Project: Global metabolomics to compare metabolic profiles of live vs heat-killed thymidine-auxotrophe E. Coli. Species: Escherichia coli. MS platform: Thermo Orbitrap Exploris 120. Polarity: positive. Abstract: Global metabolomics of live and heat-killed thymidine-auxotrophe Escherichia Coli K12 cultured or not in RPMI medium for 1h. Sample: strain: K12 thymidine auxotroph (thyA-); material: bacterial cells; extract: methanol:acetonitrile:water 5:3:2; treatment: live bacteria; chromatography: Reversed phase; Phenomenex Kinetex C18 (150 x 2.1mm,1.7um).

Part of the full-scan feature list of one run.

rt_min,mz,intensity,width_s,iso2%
3.04,179.129,1.6e5,8,-
3.04,202.109,1.2e5,6,-
3.04,200.093,8.7e4,1,-
3.04,216.125,7.9e4,2,-
3.04,214.109,5.6e4,5,-
3.04,227.104,4.4e4,11,-
3.04,665.514,3.4e4,4,-
3.04,260.162,2.9e4,2,-
3.05,393.206,2.7e5,2,17
3.05,415.188,1.4e5,2,-
3.05,640.195,8.8e4,6,-
3.05,110.522,7.3e4,2,-
3.06,465.319,3.0e4,2,-
3.06,395.220,8.5e4,2,-
3.06,675.518,3.5e4,5,-
3.07,641.196,3.5e4,8,-
3.07,549.150,3.2e4,1,-
3.08,566.176,6.6e4,5,-
3.08,661.312,4.7e4,6,-
3.08,70.048,4.0e4,9,-
3.08,98.014,3.4e4,8,-
3.08,214.109,4.3e4,4,-
3.08,182.140,3.6e4,6,-
3.08,183.160,3.3e4,4,-
3.08,149.095,3.3e4,4,-
3.08,205.145,3.3e4,5,-
3.08,164.093,2.9e4,3,-
3.09,406.329,7.8e4,4,-
3.09,241.120,4.1e4,8,-
3.09,110.522,6.3e4,3,-
3.09,384.347,3.2e4,3,-
3.09,748.487,3.0e4,3,-
3.09,567.176,3.0e4,3,-
3.10,369.384,4.8e4,22,-
3.10,113.519,3.2e4,5,-
3.10,163.965,3.2e4,10,-
3.11,660.309,1.5e5,8,-
3.11,133.033,5.1e4,6,-
3.11,80.037,8.8e4,13,-
3.11,761.490,7.2e4,19,-
3.11,110.522,5.7e4,2,-
3.11,89.116,3.3e4,9,-
3.11,426.218,5.8e4,8,-
3.12,714.214,7.3e4,13,-
3.13,136.087,3.9e5,4,-
3.13,152.118,1.4e5,4,-
3.13,181.108,8.1e4,6,-
3.13,166.134,8.1e4,3,-
3.13,210.171,5.0e4,4,-
3.13,139.087,4.7e4,6,-
3.13,186.077,4.5e4,4,-
3.13,156.113,4.5e4,20,-
3.13,143.082,4.5e4,4,-
3.13,154.117,3.9e4,3,-
3.13,183.160,3.6e4,4,-
3.13,195.088,3.4e4,7,-
3.13,152.101,3.2e4,9,-
3.13,139.074,3.2e4,4,-
3.13,258.146,3.1e4,7,-
3.13,184.108,3.1e4,6,-
3.13,670.469,2.9e4,3,-
3.14,164.118,5.5e4,5,-
3.14,203.104,3.9e4,4,-
3.14,537.421,3.1e4,3,-
3.14,175.098,2.1e5,2,-
3.14,100.112,1.8e5,72,-
3.14,200.093,1.4e5,3,-
3.14,214.109,5.2e4,2,-
3.14,256.131,4.1e4,5,-
3.14,100.014,3.5e4,6,-
3.14,207.124,3.1e4,4,-
3.14,239.149,2.9e4,15,-
3.15,174.090,4.7e4,4,-
3.15,110.522,4.3e4,2,-
3.15,87.055,3.3e4,2,-
3.15,126.103,7.0e5,4,-
3.15,101.071,7.0e5,3,-
3.15,128.118,6.3e5,3,-
3.15,122.071,5.0e5,3,-
3.15,112.087,4.7e5,4,-
3.15,539.402,2.7e5,10,-
3.15,115.050,1.5e5,4,-
3.15,131.082,1.4e5,3,-
3.15,113.107,1.4e5,4,-
3.15,74.060,1.4e5,6,-
3.15,115.087,1.1e5,4,-
3.15,148.087,9.4e4,4,-
3.15,156.077,8.4e4,3,-
3.15,127.087,7.0e4,5,-
3.15,158.092,3.8e4,3,-
3.15,100.040,3.7e4,6,-
3.15,178.134,3.5e4,8,-
3.15,211.119,3.2e4,4,-
3.15,142.061,3.2e4,6,-
3.15,119.037,3.2e4,3,-
3.15,690.545,2.9e4,3,-
3.15,140.082,5.0e5,4,-
3.15,101.035,4.9e5,3,-
3.15,515.413,3.1e5,9,-
3.15,123.079,3.1e5,4,-
3.15,76.039,1.3e5,1,-
3.15,114.074,7.9e4,4,-
3.15,135.079,7.6e4,4,-
3.15,204.088,3.9e4,15,-
3.15,108.068,3.3e4,8,-
3.15,576.466,3.0e4,11,-
3.16,204.175,3.6e4,34,-
3.16,208.021,2.9e4,4,-
3.17,400.254,3.2e4,15,-
3.17,711.506,3.0e4,1,-
3.17,186.981,7.2e5,1,-
3.17,560.471,2.2e5,8,-
3.17,553.390,1.9e5,13,-
3.17,217.105,1.5e5,87,-
3.17,516.416,9.8e4,7,-
3.17,689.493,4.8e4,1,-
3.17,554.372,4.0e4,9,-
3.17,540.405,3.6e4,8,-
3.17,828.474,3.3e4,16,-
3.17,666.604,3.2e4,3,-
3.17,105.954,3.1e4,4,-
3.18,531.408,9.6e4,11,-
3.18,715.509,4.9e4,20,-
3.18,227.955,3.6e4,18,-
3.19,128.118,7.1e5,2,-
3.19,87.092,5.0e5,2,-
3.19,167.129,3.2e5,2,-
3.19,138.103,3.2e5,1,-
3.19,99.092,2.5e5,1,-
3.19,140.118,2.0e5,1,-
3.19,131.082,1.8e5,2,-
3.19,152.118,1.6e5,1,-
3.19,113.107,1.6e5,3,-
3.19,142.098,1.5e5,2,-
3.19,103.087,1.2e5,1,-
3.19,114.103,1.1e5,2,-
3.19,125.107,9.4e4,4,-
3.19,154.134,9.4e4,2,-
3.19,101.108,8.5e4,4,-
3.19,142.134,7.4e4,8,-
3.19,193.145,7.3e4,4,-
3.19,195.160,4.7e4,8,-
3.19,534.446,4.5e4,8,-
3.19,119.082,4.4e4,19,-
3.19,154.117,4.3e4,8,-
3.19,168.113,4.2e4,5,-
3.19,88.076,1.1e5,64,-
3.19,553.369,9.7e4,10,-
3.19,148.935,3.0e4,3,-
3.20,667.479,4.9e4,2,-
3.20,133.033,3.6e4,4,-
3.20,642.516,3.3e4,2,-
3.20,668.619,3.1e4,6,-
3.20,249.182,3.0e4,10,-
3.20,186.981,7.4e5,11,-
3.20,430.914,7.3e4,16,-
3.20,308.890,3.7e4,12,-
3.20,830.490,3.6e4,15,-
3.20,537.422,3.4e4,4,-
3.20,498.901,3.1e4,12,-
3.20,374.882,4.0e4,13,-
3.20,647.944,3.9e4,2,-
3.20,105.043,3.2e4,16,-
3.21,656.227,5.2e4,2,-
3.21,598.489,4.4e4,2,-
3.21,628.195,5.3e5,2,34
3.21,178.109,1.8e5,8,-
3.21,633.151,1.6e5,2,34
3.21,194.140,1.5e5,3,-
3.21,152.082,9.6e4,1,-
3.21,645.466,6.2e4,2,-
3.21,123.092,5.0e4,14,-
3.21,129.102,4.3e4,3,-
3.21,98.080,3.6e4,2,-
3.22,101.071,7.6e5,1,-
3.22,126.103,7.2e5,1,-
3.22,128.118,6.9e5,1,-
3.22,140.082,6.0e5,1,-
3.22,153.114,5.5e5,2,-
3.22,151.098,5.1e5,1,-
3.22,112.087,5.1e5,1,-
3.22,122.071,4.6e5,2,-
3.22,111.092,4.3e5,1,-
3.22,149.082,3.7e5,1,-
3.22,136.087,3.7e5,1,-
3.22,138.103,2.9e5,1,-
3.22,129.066,2.1e5,1,-
3.22,107.061,2.0e5,1,-
3.22,125.071,1.5e5,1,-
3.22,98.071,1.5e5,2,-
3.22,140.118,1.5e5,1,-
3.22,74.060,1.3e5,2,-
3.22,137.082,1.3e5,2,-
3.22,152.118,1.3e5,2,-
3.22,169.145,1.1e5,3,-
3.22,170.092,1.1e5,1,-
3.22,135.079,8.4e4,3,-
3.22,139.098,7.8e4,3,-
3.22,164.118,7.0e4,1,-
3.22,196.156,6.8e4,2,-
3.22,141.066,5.5e4,2,-
3.22,166.117,4.5e4,7,-
3.22,210.171,4.2e4,3,-
3.22,158.092,4.1e4,3,-
3.22,256.130,3.6e4,4,-
3.22,108.518,3.0e4,12,-
3.22,144.113,2.9e4,3,-
3.22,125.082,2.8e4,8,-
3.22,623.453,8.6e4,2,-
3.22,70.065,3.4e4,13,-
3.22,119.528,3.1e4,5,-
3.23,554.463,5.3e4,2,-
3.23,404.236,3.7e4,27,-
3.23,242.848,3.6e4,14,-
3.23,240.903,3.1e4,25,-
3.23,166.123,2.9e4,7,-
3.23,736.482,2.9e4,3,-
3.24,204.088,6.1e4,5,-
3.24,603.918,5.8e4,2,-
3.24,354.895,3.1e4,3,-
3.24,471.105,3.0e5,2,61
3.24,172.115,3.0e5,2,-
3.24,187.981,4.8e4,68,-
3.24,133.033,3.4e4,6,-
3.24,601.440,1.0e5,2,-
3.25,510.436,7.6e4,2,-
3.25,581.905,3.7e4,2,-
3.26,101.509,3.0e4,2,-
3.26,579.427,1.0e5,2,-
3.26,466.410,7.9e4,2,-
3.26,471.366,4.6e4,2,-
3.26,440.410,3.5e4,4,-
3.28,422.384,6.4e4,3,-
3.28,534.435,2.9e4,2,-
3.28,557.414,1.1e5,2,-
3.28,559.891,6.9e4,2,-
3.28,427.339,5.2e4,2,-
3.28,694.530,4.2e4,22,-
3.28,467.205,3.5e4,2,-
3.28,236.114,3.2e4,11,-
3.28,532.412,3.1e4,3,-
3.29,383.313,4.8e4,2,-
3.29,284.295,1.5e5,2,-
3.29,357.147,1.2e5,5,-
3.29,378.358,4.4e4,2,-
3.29,425.135,3.0e4,5,-
3.29,535.400,1.1e5,2,-
3.30,175.098,2.4e5,2,-
3.30,189.113,1.0e5,2,-
3.30,216.125,9.1e4,2,-
3.30,727.526,6.6e4,4,-
3.30,214.109,6.4e4,2,-
3.30,142.061,4.2e4,9,-
3.30,270.146,4.1e4,5,-
3.30,256.131,3.5e4,2,-
3.30,207.124,2.9e4,2,-
3.30,168.113,4.4e4,2,-
3.30,199.180,3.0e4,35,-
3.31,162.090,4.0e4,11,-
3.31,260.162,2.9e4,4,-
3.31,513.387,8.3e4,2,-
3.31,732.482,3.8e4,6,-
3.31,728.530,3.7e4,4,-
3.31,125.084,3.5e4,15,-
3.31,98.014,3.2e4,3,-
3.31,736.486,3.2e4,6,-
3.31,119.528,3.0e4,5,-
3.32,714.505,8.8e4,18,-
3.32,515.865,5.7e4,2,-
3.32,194.118,3.1e4,11,-
3.32,765.655,3.0e4,8,-
3.33,133.033,3.9e4,3,-
3.33,132.035,1.0e5,28,-
3.33,110.522,4.3e4,6,-
3.33,369.384,3.3e4,4,-
3.34,684.203,9.1e4,17,-
3.34,220.119,6.8e4,6,-
3.34,491.374,5.9e4,2,-
3.34,493.852,4.2e4,1,-
3.34,214.109,4.2e4,2,-
3.34,109.023,3.6e4,16,-
3.34,82.053,1.2e5,22,-
3.35,105.954,3.1e4,15,-
3.35,469.361,3.4e4,2,-
3.35,471.839,3.1e4,2,-
3.35,185.997,3.0e4,6,-
3.36,214.109,4.4e4,2,-
3.36,72.044,3.4e4,6,-
3.36,130.533,3.1e4,1,-
3.36,150.086,2.9e4,10,-
3.36,632.277,2.2e5,4,-
3.36,955.591,4.3e4,1,-
3.36,427.267,3.2e4,18,-
3.37,146.048,4.5e4,23,-
3.37,706.530,3.9e4,21,-
3.37,686.201,3.6e4,17,-
3.37,142.061,3.6e4,9,-
3.37,721.548,3.5e4,20,-
3.37,719.574,2.9e4,3,-
3.38,72.081,6.1e4,2,-
3.38,606.468,4.7e4,5,-
3.38,100.040,3.9e4,10,-
3.38,100.014,3.1e4,2,-
3.38,155.129,1.6e5,5,-
3.38,113.108,1.4e5,2,-
3.38,181.145,1.1e5,4,-
3.38,169.145,9.6e4,6,-
3.38,216.124,9.0e4,4,-
3.38,235.167,6.7e4,1,-
3.38,220.156,6.1e4,7,-
3.38,241.120,5.7e4,4,-
3.38,169.108,5.6e4,5,-
3.38,221.151,5.0e4,9,-
3.38,183.124,4.2e4,24,-
3.38,222.171,4.0e4,6,-
3.38,232.156,4.0e4,7,-
3.38,195.160,3.9e4,4,-
3.38,260.162,3.7e4,6,-
3.38,127.106,3.6e4,4,-
3.38,258.146,3.4e4,13,-
3.38,270.146,3.3e4,6,-
3.38,205.145,3.2e4,9,-
3.38,248.114,3.0e4,6,-
3.39,89.116,3.7e4,18,-
3.39,256.131,3.3e4,5,-
3.39,97.040,2.8e4,4,-
3.40,194.092,3.4e4,4,-
3.41,214.109,5.2e4,4,-
3.41,184.108,3.6e4,4,-
3.41,272.162,3.4e4,9,-
3.41,182.140,2.9e4,3,-
3.41,162.086,2.9e4,3,-
3.41,606.970,2.9e4,3,-
3.42,685.204,5.5e4,16,-
3.42,133.033,4.2e4,2,-
3.42,75.100,4.1e4,15,-
3.42,190.978,3.2e4,20,-
3.42,119.528,2.8e4,2,-
3.42,157.079,2.9e4,1,-
3.43,112.520,1.3e5,3,-
3.43,311.164,3.3e4,22,-
3.44,133.033,3.9e4,6,-
3.44,670.468,7.9e4,4,-
3.44,116.107,5.8e4,59,-
3.44,675.423,3.1e4,2,-
3.44,398.328,2.9e4,5,-
3.45,605.309,1.2e5,2,-
3.45,600.353,1.1e5,2,-
3.45,666.604,3.1e4,10,-
3.45,354.285,2.9e4,8,-
3.46,100.014,3.4e4,10,-
3.47,200.093,1.3e5,4,-
3.47,100.063,6.9e4,3,-
3.47,168.077,4.6e4,5,-
3.47,507.366,3.6e4,5,-
3.47,165.113,3.7e5,11,-
3.47,177.113,2.5e5,4,-
3.47,175.098,2.3e5,2,-
3.47,192.124,2.3e5,5,-
3.47,204.124,1.5e5,12,-
3.47,188.093,1.5e5,5,-
3.47,176.093,1.4e5,13,-
3.47,206.140,1.3e5,3,-
3.47,217.120,1.0e5,5,-
3.47,209.103,8.4e4,5,-
3.47,191.129,7.3e4,2,-
3.47,218.140,6.9e4,3,-
3.47,214.109,6.4e4,3,-
3.47,215.104,6.2e4,4,-
3.47,218.104,6.0e4,3,-
3.47,206.104,5.9e4,3,-
3.47,230.140,5.5e4,11,-
3.47,247.167,5.3e4,3,-
3.47,227.104,4.7e4,4,-
3.47,154.117,4.2e4,8,-
3.47,272.162,4.1e4,5,-
3.47,152.101,4.1e4,24,-
3.47,195.088,4.0e4,3,-
3.47,258.146,4.0e4,13,-
3.47,487.231,3.8e4,3,-
3.47,98.080,3.5e4,2,-
3.47,184.108,3.5e4,4,-
3.47,236.114,3.5e4,2,-
3.47,274.177,3.4e4,2,-
3.47,203.129,3.0e4,3,-
3.47,164.082,2.8e4,2,-
3.48,187.098,5.2e4,2,-
3.48,91.009,4.1e4,6,-
3.48,766.658,3.1e4,12,-
3.48,114.091,4.5e4,52,-
3.48,207.186,2.9e4,5,-
3.49,119.528,4.4e4,6,-
3.49,108.518,3.1e4,8,-
3.49,70.065,4.2e4,4,-
3.49,116.082,3.3e4,2,-
3.50,531.258,3.2e4,2,-
3.50,101.509,2.9e4,8,-
3.50,139.988,4.9e5,16,-
3.51,175.098,1.5e5,2,-
3.51,400.254,3.4e4,12,-
